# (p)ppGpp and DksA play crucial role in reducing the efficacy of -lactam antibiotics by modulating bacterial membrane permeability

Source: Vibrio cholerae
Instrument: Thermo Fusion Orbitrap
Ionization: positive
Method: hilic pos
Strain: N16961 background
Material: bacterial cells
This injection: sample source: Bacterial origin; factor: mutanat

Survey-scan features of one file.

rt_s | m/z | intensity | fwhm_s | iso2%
178 | 138.0550 | 2.8e4 | 7 | -
178 | 320.2948 | 6.6e3 | 11 | -
178 | 289.2375 | 5.9e3 | 14 | -
178 | 227.1391 | 5.9e3 | 7 | -
178 | 146.0812 | 5.3e3 | 23 | -
178 | 490.5477 | 4.6e3 | 9 | -
178 | 336.0707 | 4.5e3 | 18 | -
178 | 124.0870 | 4.4e3 | 9 | -
180 | 385.3426 | 3.9e4 | 11 | -
180 | 162.0584 | 2.3e4 | 9 | -
180 | 155.0540 | 1.6e4 | 14 | -
180 | 232.1544 | 1.3e4 | 9 | -
180 | 485.3586 | 8.2e3 | 18 | -
180 | 664.4574 | 8.2e3 | 172 | -
180 | 174.1601 | 7.6e3 | 57 | -
180 | 283.2245 | 7.2e3 | 57 | -
180 | 323.2987 | 6.8e3 | 223 | -
180 | 759.2224 | 6.6e3 | 163 | -
180 | 298.1148 | 6.6e3 | 27 | -
180 | 291.2280 | 6.3e3 | 11 | -
180 | 380.6728 | 6.1e3 | 30 | -
180 | 218.1540 | 5.8e3 | 28 | -
180 | 562.4832 | 5.7e3 | 21 | -
180 | 118.1227 | 4.8e3 | 41 | -
181 | 359.2289 | 5.8e4 | 7 | -
181 | 127.0728 | 4.0e4 | 16 | -
181 | 171.0279 | 3.4e4 | 18 | -
181 | 486.5532 | 1.9e4 | 32 | -
181 | 328.2231 | 1.4e4 | 16 | -
181 | 392.2181 | 1.1e4 | 9 | -
181 | 378.1490 | 8.9e3 | 27 | -
181 | 397.1842 | 7.5e3 | 9 | -
181 | 133.0721 | 6.5e3 | 14 | -
181 | 389.0951 | 5.5e3 | 12 | -
181 | 922.3609 | 4.5e3 | 27 | -
183 | 95.0241 | 1.5e4 | 21 | -
183 | 318.1912 | 1.1e4 | 71 | -
183 | 238.1159 | 9.5e3 | 12 | -
183 | 365.7072 | 7.6e3 | 12 | -
183 | 214.2529 | 7.0e3 | 9 | -
